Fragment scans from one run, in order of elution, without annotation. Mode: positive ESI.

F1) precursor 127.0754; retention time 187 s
# ++++ (60-100%)
109.101 / 127.075
# +++ (25-60%)
109.065
# + (0-5%)
109.029 / 116.966

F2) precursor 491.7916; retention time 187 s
# ++++ (60-100%)
133.086
# +++ (25-60%)
102.068
# ++ (5-25%)
124.081 / 177.112
# + (0-5%)
113.060 / 115.076 / 476.281

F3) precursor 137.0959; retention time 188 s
# ++++ (60-100%)
137.096
# +++ (25-60%)
109.101 / 119.086
# ++ (5-25%)
109.065
# + (0-5%)
107.086 / 117.070 / 122.036 / 122.073

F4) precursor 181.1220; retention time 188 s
# ++++ (60-100%)
121.101 / 135.080 / 135.117 / 163.111 / 181.122
# +++ (25-60%)
107.086 / 121.065 / 139.982 / 145.101 / 163.075
# ++ (5-25%)
105.034 / 105.070 / 107.050 / 109.065 / 117.070 / 119.086 / 123.044 / 123.080 / 125.060 / 139.075 / 139.112 / 171.065

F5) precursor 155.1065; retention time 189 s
# ++++ (60-100%)
109.101
# +++ (25-60%)
119.086 / 137.096 / 155.107
# ++ (5-25%)
101.060 / 113.060 / 113.964 / 127.112

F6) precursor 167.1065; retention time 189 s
# ++++ (60-100%)
121.101 / 167.107
# +++ (25-60%)
107.086 / 109.065 / 131.085 / 149.096
# ++ (5-25%)
105.070 / 107.049 / 123.081 / 125.096 / 139.112
# + (0-5%)
109.102 / 119.086 / 121.065 / 125.060 / 125.986 / 149.023 / 149.132

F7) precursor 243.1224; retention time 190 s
# ++++ (60-100%)
133.101 / 161.096
# +++ (25-60%)
151.112 / 179.106
# ++ (5-25%)
105.070 / 107.049 / 107.086 / 109.029 / 109.065 / 109.101 / 111.081 / 119.086 / 121.065 / 123.117 / 139.075 / 139.112 / 143.085 / 171.080 / 189.091 / 197.116 / 207.102 / 225.112

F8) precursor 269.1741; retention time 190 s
# ++++ (60-100%)
183.101 / 233.153
# +++ (25-60%)
107.086 / 121.101 / 123.081 / 127.112 / 131.086 / 137.096 / 145.101 / 165.091 / 169.049 / 170.057
# ++ (5-25%)
109.101 / 119.085 / 125.096 / 133.101 / 149.096 / 155.107 / 173.133 / 205.158 / 251.164 / 269.173

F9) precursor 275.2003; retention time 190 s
# ++++ (60-100%)
275.200
# +++ (25-60%)
105.070 / 119.086 / 133.101 / 147.117
# ++ (5-25%)
107.086 / 109.101 / 121.101 / 123.080 / 131.085 / 135.116 / 145.101 / 149.096 / 157.101 / 159.117 / 161.096 / 161.132 / 163.112 / 173.132 / 189.127 / 201.127 / 257.189

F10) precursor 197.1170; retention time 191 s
# ++++ (60-100%)
133.101 / 151.075 / 179.106
# +++ (25-60%)
105.070 / 109.101 / 137.096 / 151.111 / 197.117
# ++ (5-25%)
107.049 / 107.086 / 109.065 / 111.081 / 119.086 / 121.065 / 123.044 / 123.081 / 123.117 / 137.060 / 138.068 / 139.075 / 153.091 / 161.096

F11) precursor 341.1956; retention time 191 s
# ++++ (60-100%)
109.065 / 111.081 / 123.080 / 127.112 / 153.091 / 155.106 / 287.164 / 305.174 / 341.194
# +++ (25-60%)
107.086 / 109.101 / 119.086 / 125.060 / 125.096 / 133.101 / 135.080 / 137.060 / 137.096 / 149.096 / 165.090 / 259.170 / 323.181

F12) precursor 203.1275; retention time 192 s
# ++++ (60-100%)
121.101 / 139.111
# +++ (25-60%)
203.128
# ++ (5-25%)
105.070 / 107.086 / 111.081 / 111.117 / 119.086 / 138.986 / 149.096 / 157.101 / 159.116 / 161.096 / 164.128 / 174.090 / 185.096 / 185.117

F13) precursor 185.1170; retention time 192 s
# ++++ (60-100%)
121.101
# +++ (25-60%)
107.086 / 139.112
# ++ (5-25%)
105.070 / 107.049 / 111.044 / 111.081 / 111.117 / 125.060 / 125.096 / 131.085 / 149.096 / 167.106 / 167.143 / 185.116
# + (0-5%)
109.065 / 123.081 / 153.055 / 163.041 / 172.046

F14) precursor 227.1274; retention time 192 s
# ++++ (60-100%)
163.111 / 227.127
# +++ (25-60%)
135.117 / 145.101
# ++ (5-25%)
107.049 / 107.086 / 109.101 / 119.086 / 121.101 / 123.080 / 125.096 / 133.101 / 151.111 / 181.122 / 209.117 / 209.153
# + (0-5%)
105.070 / 117.070 / 121.065 / 125.060 / 135.080 / 191.143

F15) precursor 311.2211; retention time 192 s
# ++++ (60-100%)
107.086 / 123.080 / 125.096 / 127.112 / 175.148 / 189.127 / 193.158 / 275.200
# +++ (25-60%)
105.070 / 109.101 / 111.081 / 119.086 / 121.101 / 127.075 / 133.101 / 137.096 / 147.117 / 149.096 / 151.112 / 155.106 / 165.127 / 293.210

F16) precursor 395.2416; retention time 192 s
# ++++ (60-100%)
395.241
# +++ (25-60%)
125.096 / 127.112 / 149.060
# ++ (5-25%)
107.086 / 109.065 / 109.102 / 121.101 / 123.081 / 127.075 / 133.101 / 135.080 / 137.096 / 149.096 / 153.091 / 155.106 / 163.111 / 189.126 / 204.997 / 209.117 / 245.029 / 377.191

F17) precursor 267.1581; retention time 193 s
# ++++ (60-100%)
107.086 / 121.101 / 209.116 / 231.138 / 249.148 / 267.157
# +++ (25-60%)
105.070 / 109.065 / 111.080 / 119.086 / 123.080 / 125.096 / 133.029 / 133.101 / 135.080 / 145.101 / 147.117 / 163.111 / 171.116 / 189.127 / 191.106 / 207.138

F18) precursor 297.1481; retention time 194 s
# ++++ (60-100%)
133.065
# +++ (25-60%)
107.049
# ++ (5-25%)
105.070 / 109.065 / 111.081 / 135.044 / 137.060 / 225.091 / 279.136
# + (0-5%)
121.065 / 144.093 / 191.106

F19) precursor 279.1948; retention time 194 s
# ++++ (60-100%)
109.065 / 149.023
# +++ (25-60%)
107.086 / 127.112 / 155.106 / 175.112
# ++ (5-25%)
105.070 / 109.101 / 111.081 / 119.086 / 121.101 / 125.096 / 133.101 / 135.117 / 145.101 / 147.117 / 149.096 / 157.101 / 175.148 / 193.158 / 261.149 / 261.182

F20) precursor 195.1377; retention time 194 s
# ++++ (60-100%)
135.117
# +++ (25-60%)
107.086 / 121.101 / 131.085 / 135.080 / 137.096 / 149.096 / 149.132 / 159.117 / 177.091 / 177.127 / 195.137
# ++ (5-25%)
105.070 / 107.049 / 109.065 / 109.101 / 117.070 / 119.086 / 121.065 / 125.060 / 133.101 / 163.039

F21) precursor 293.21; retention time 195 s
# ++++ (60-100%)
107.086 / 275.200 / 293.210
# +++ (25-60%)
105.070 / 109.101 / 119.086 / 121.101 / 123.081 / 125.096 / 127.112 / 133.101 / 135.117 / 137.096 / 145.101 / 147.116 / 149.096 / 151.111 / 163.111 / 165.127 / 207.101 / 247.085 / 257.190

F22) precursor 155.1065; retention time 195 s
# ++++ (60-100%)
109.101
# +++ (25-60%)
119.086 / 127.112 / 137.096 / 155.106
# ++ (5-25%)
101.060 / 113.060 / 113.964
# + (0-5%)
109.065 / 111.081 / 113.096

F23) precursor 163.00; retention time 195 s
# ++++ (60-100%)
139.982
# ++ (5-25%)
116.966
# + (0-5%)
105.034

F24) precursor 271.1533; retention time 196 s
# ++++ (60-100%)
133.101
# +++ (25-60%)
107.086 / 109.101 / 151.112
# ++ (5-25%)
105.070 / 109.065 / 113.060 / 123.117 / 125.096 / 127.075 / 169.122 / 211.074 / 225.060 / 235.044 / 235.133 / 253.055 / 253.142 / 271.152
# + (0-5%)
116.966 / 123.080 / 137.096 / 207.139

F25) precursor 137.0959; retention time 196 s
# ++++ (60-100%)
137.096
# +++ (25-60%)
109.101 / 119.086
# ++ (5-25%)
109.065
# + (0-5%)
107.086 / 117.070

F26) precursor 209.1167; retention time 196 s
# ++++ (60-100%)
135.117 / 145.101 / 163.111
# +++ (25-60%)
107.086
# ++ (5-25%)
105.070 / 107.049 / 109.065 / 109.101 / 117.070 / 119.086 / 121.065 / 121.101 / 123.080 / 125.060 / 133.101 / 135.081 / 149.060 / 151.112 / 177.054 / 209.116
# + (0-5%)
153.091 / 181.122

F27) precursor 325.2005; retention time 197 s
# ++++ (60-100%)
325.197
# +++ (25-60%)
109.065 / 113.060 / 123.081 / 125.096 / 289.179 / 307.189
# ++ (5-25%)
107.086 / 109.102 / 119.086 / 121.101 / 133.101 / 135.080 / 137.096 / 141.091 / 149.096 / 153.091 / 161.096 / 163.111 / 165.091 / 261.184 / 271.169

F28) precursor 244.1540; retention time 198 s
# ++++ (60-100%)
227.127
# +++ (25-60%)
163.111
# ++ (5-25%)
135.117 / 145.101 / 181.122
# + (0-5%)
107.086 / 119.085 / 121.101 / 209.118

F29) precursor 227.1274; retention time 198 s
# ++++ (60-100%)
163.111
# +++ (25-60%)
135.117 / 145.101 / 227.127
# ++ (5-25%)
107.049 / 107.086 / 109.101 / 119.086 / 121.101 / 181.122 / 209.117
# + (0-5%)
121.065 / 125.060 / 125.096 / 135.080

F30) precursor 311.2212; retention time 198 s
# ++++ (60-100%)
107.086 / 125.096 / 127.112 / 155.106 / 175.148 / 189.127 / 193.158
# +++ (25-60%)
105.070 / 109.101 / 119.086 / 123.080 / 127.075 / 133.101 / 135.117 / 147.116 / 149.096 / 151.111 / 165.127 / 211.169 / 275.200 / 293.210
# ++ (5-25%)
137.096

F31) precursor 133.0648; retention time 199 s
# ++++ (60-100%)
105.070 / 133.065
# + (0-5%)
103.055 / 131.086

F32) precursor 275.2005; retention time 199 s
# ++++ (60-100%)
189.127 / 275.200
# +++ (25-60%)
119.086 / 133.101 / 147.117 / 257.190
# ++ (5-25%)
105.070 / 107.086 / 109.101 / 121.101 / 123.081 / 131.086 / 135.080 / 145.101 / 159.117 / 161.096 / 161.132 / 163.111 / 171.117 / 173.132 / 177.127 / 239.179

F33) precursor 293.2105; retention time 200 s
# ++++ (60-100%)
107.086 / 123.080 / 125.096 / 127.112 / 149.096 / 189.127 / 275.200
# +++ (25-60%)
105.070 / 109.101 / 119.086 / 121.101 / 133.101 / 135.117 / 137.096 / 147.117 / 151.111 / 155.106 / 159.117 / 163.112 / 175.148 / 193.159 / 293.210

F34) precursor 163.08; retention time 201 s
# ++++ (60-100%)
105.034
# +++ (25-60%)
139.982

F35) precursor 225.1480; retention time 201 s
# ++++ (60-100%)
207.138
# +++ (25-60%)
107.086 / 109.065 / 109.101 / 113.000 / 119.086 / 121.101 / 123.081 / 133.101 / 147.117 / 149.096 / 155.107 / 189.127 / 225.148
# ++ (5-25%)
105.070 / 123.117 / 125.096 / 139.112 / 161.096 / 161.132 / 165.127 / 167.107

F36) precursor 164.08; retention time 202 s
# ++++ (60-100%)
106.037
# +++ (25-60%)
105.034 / 164.079
# ++ (5-25%)
139.982 / 140.982
# + (0-5%)
116.966 / 117.966

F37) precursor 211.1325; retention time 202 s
# ++++ (60-100%)
125.096 / 133.101 / 147.117 / 149.059
# +++ (25-60%)
101.060 / 105.034 / 105.070 / 107.086 / 113.060 / 119.086 / 135.117 / 153.091 / 157.101 / 175.111 / 175.148 / 193.122
# ++ (5-25%)
109.065 / 121.101 / 123.117 / 151.112 / 165.127 / 211.132

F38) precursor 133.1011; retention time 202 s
# ++++ (60-100%)
105.070 / 133.101
# + (0-5%)
131.085

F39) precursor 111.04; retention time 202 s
# ++++ (60-100%)
108.648

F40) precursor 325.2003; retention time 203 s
# ++++ (60-100%)
289.179 / 325.196
# +++ (25-60%)
107.086 / 123.080 / 125.096 / 135.080 / 149.096 / 153.091 / 163.112 / 271.169 / 307.189
# ++ (5-25%)
105.070 / 109.065 / 109.101 / 119.086 / 121.065 / 133.101 / 137.096 / 151.075 / 165.091 / 193.122 / 261.183

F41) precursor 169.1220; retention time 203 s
# ++++ (60-100%)
107.086 / 109.101
# +++ (25-60%)
105.070 / 123.117 / 133.101 / 151.112
# ++ (5-25%)
105.034 / 109.065 / 111.081 / 113.060 / 123.081 / 125.060 / 125.096 / 127.075 / 141.054 / 151.075 / 169.122
# + (0-5%)
106.037 / 133.017 / 141.127

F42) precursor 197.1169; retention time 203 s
# ++++ (60-100%)
109.101 / 133.101
# +++ (25-60%)
105.070 / 107.086 / 151.112
# ++ (5-25%)
109.065 / 111.045 / 113.060 / 119.086 / 121.101 / 123.081 / 123.117 / 137.060 / 137.096 / 161.096 / 163.041 / 172.046 / 179.106 / 197.117
# + (0-5%)
127.075 / 151.075 / 161.132

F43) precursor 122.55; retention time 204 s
# ++++ (60-100%)
116.966
# +++ (25-60%)
105.034 / 117.966
# ++ (5-25%)
100.025 / 105.070

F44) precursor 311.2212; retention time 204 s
# ++++ (60-100%)
107.086 / 125.096 / 193.158
# +++ (25-60%)
105.070 / 109.101 / 123.080 / 127.112 / 133.101 / 147.117 / 151.111 / 155.106 / 165.127 / 175.148 / 189.127 / 275.199
# ++ (5-25%)
119.086 / 121.101 / 135.117 / 137.096 / 149.096 / 211.169 / 293.210

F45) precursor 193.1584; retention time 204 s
# ++++ (60-100%)
135.117
# +++ (25-60%)
107.086 / 133.101 / 175.148 / 193.158
# ++ (5-25%)
105.070 / 119.086 / 123.117 / 133.065 / 147.117 / 161.060 / 175.112
# + (0-5%)
109.065 / 109.102 / 121.101 / 123.080 / 131.085 / 137.096 / 151.112 / 157.101 / 169.973

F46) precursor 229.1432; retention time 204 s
# ++++ (60-100%)
147.117 / 229.143
# +++ (25-60%)
109.101 / 165.127
# ++ (5-25%)
105.070 / 107.086 / 119.085 / 121.101 / 123.117 / 133.101 / 137.096 / 155.107 / 157.101 / 173.117 / 175.111 / 193.122 / 211.131
# + (0-5%)
109.065 / 111.080 / 113.060 / 183.138 / 193.085

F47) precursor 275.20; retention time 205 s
# ++++ (60-100%)
275.200
# +++ (25-60%)
105.070 / 119.085 / 133.101 / 147.117 / 189.127
# ++ (5-25%)
107.086 / 109.101 / 121.101 / 131.085 / 135.116 / 145.101 / 149.096 / 159.117 / 161.132 / 163.075 / 163.111 / 173.132 / 197.132 / 201.128 / 239.179 / 257.191

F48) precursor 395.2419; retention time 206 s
# ++++ (60-100%)
395.241
# +++ (25-60%)
107.086 / 123.080 / 125.096 / 209.116
# ++ (5-25%)
109.065 / 109.101 / 119.086 / 121.101 / 127.112 / 133.101 / 135.080 / 145.101 / 147.117 / 149.096 / 151.111 / 153.091 / 155.107 / 163.111 / 165.091 / 207.101 / 377.190

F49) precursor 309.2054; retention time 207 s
# ++++ (60-100%)
291.194 / 309.203
# +++ (25-60%)
107.086 / 109.065 / 121.101 / 123.080 / 125.096 / 133.101 / 135.080 / 145.101 / 147.116 / 149.096 / 163.111 / 205.122 / 273.184
# ++ (5-25%)
105.070 / 109.101 / 119.086 / 131.085 / 137.096 / 193.122 / 223.132

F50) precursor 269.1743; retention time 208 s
# ++++ (60-100%)
107.086 / 131.085 / 149.132 / 159.117 / 165.127 / 269.174
# +++ (25-60%)
111.080 / 121.101 / 127.112 / 133.101 / 135.117 / 149.096 / 177.127
# ++ (5-25%)
105.070 / 109.101 / 117.070 / 123.081 / 125.096 / 147.117 / 153.127 / 195.137 / 233.154

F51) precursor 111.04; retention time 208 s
# ++++ (60-100%)
111.081
# +++ (25-60%)
111.044
# + (0-5%)
110.974

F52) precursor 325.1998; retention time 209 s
# ++++ (60-100%)
289.179 / 325.197
# +++ (25-60%)
107.086 / 109.065 / 121.065 / 123.080 / 125.096 / 137.096 / 139.075 / 149.096 / 163.111 / 271.169 / 307.189
# ++ (5-25%)
109.101 / 119.086 / 133.101 / 135.080 / 145.101 / 151.075 / 153.091 / 165.091 / 261.184

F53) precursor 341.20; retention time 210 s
# ++++ (60-100%)
107.086 / 125.096 / 127.112 / 135.080 / 153.091 / 259.168 / 260.027 / 277.180 / 287.164 / 305.174
# +++ (25-60%)
105.034 / 109.101 / 111.081 / 121.101 / 133.101 / 137.060 / 149.096 / 155.106 / 167.106 / 213.113 / 222.119 / 269.106

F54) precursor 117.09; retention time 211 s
# ++++ (60-100%)
115.054

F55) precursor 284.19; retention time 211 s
# ++++ (60-100%)
163.075
# +++ (25-60%)
105.034
# ++ (5-25%)
106.037 / 197.012 / 244.064
# + (0-5%)
121.101 / 261.042 / 266.184

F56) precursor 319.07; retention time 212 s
# ++++ (60-100%)
261.023
# ++ (5-25%)
105.034 / 220.992 / 243.013 / 275.039 / 301.054 / 319.065
# + (0-5%)
202.981

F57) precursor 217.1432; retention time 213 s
# ++++ (60-100%)
135.117
# +++ (25-60%)
153.127 / 217.143
# ++ (5-25%)
105.034 / 107.086 / 109.101 / 111.044 / 111.081 / 111.117 / 121.101 / 125.096 / 129.070 / 143.070 / 145.101 / 155.070 / 157.101 / 159.117 / 163.112 / 173.081 / 199.148
# + (0-5%)
115.076 / 171.116

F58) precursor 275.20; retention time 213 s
# ++++ (60-100%)
275.200
# +++ (25-60%)
105.070 / 119.086 / 133.101 / 147.117
# ++ (5-25%)
107.086 / 109.101 / 117.070 / 121.101 / 125.096 / 131.085 / 135.080 / 135.117 / 145.101 / 149.096 / 159.117 / 161.132 / 163.112 / 173.132 / 229.195 / 239.179 / 257.189

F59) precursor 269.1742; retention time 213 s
# ++++ (60-100%)
107.086 / 149.132 / 159.117 / 269.174
# +++ (25-60%)
117.070 / 121.101 / 131.085 / 133.101 / 135.117 / 177.127
# ++ (5-25%)
105.070 / 109.065 / 109.102 / 111.080 / 123.117 / 127.112 / 147.116 / 149.096 / 161.132 / 165.127 / 179.143 / 195.137

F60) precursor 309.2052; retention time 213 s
# ++++ (60-100%)
291.194 / 309.203
# +++ (25-60%)
147.117 / 205.122 / 273.184
# ++ (5-25%)
105.034 / 105.070 / 107.086 / 109.065 / 119.086 / 121.101 / 123.081 / 125.096 / 127.112 / 131.086 / 133.101 / 135.080 / 137.096 / 163.111 / 165.091 / 193.122 / 223.132

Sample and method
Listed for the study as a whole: Homo sapiens, Felis catus
MS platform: qExactive
Sample: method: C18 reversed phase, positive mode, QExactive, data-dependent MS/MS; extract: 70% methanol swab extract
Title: Fermentation Festival Samples GNPS
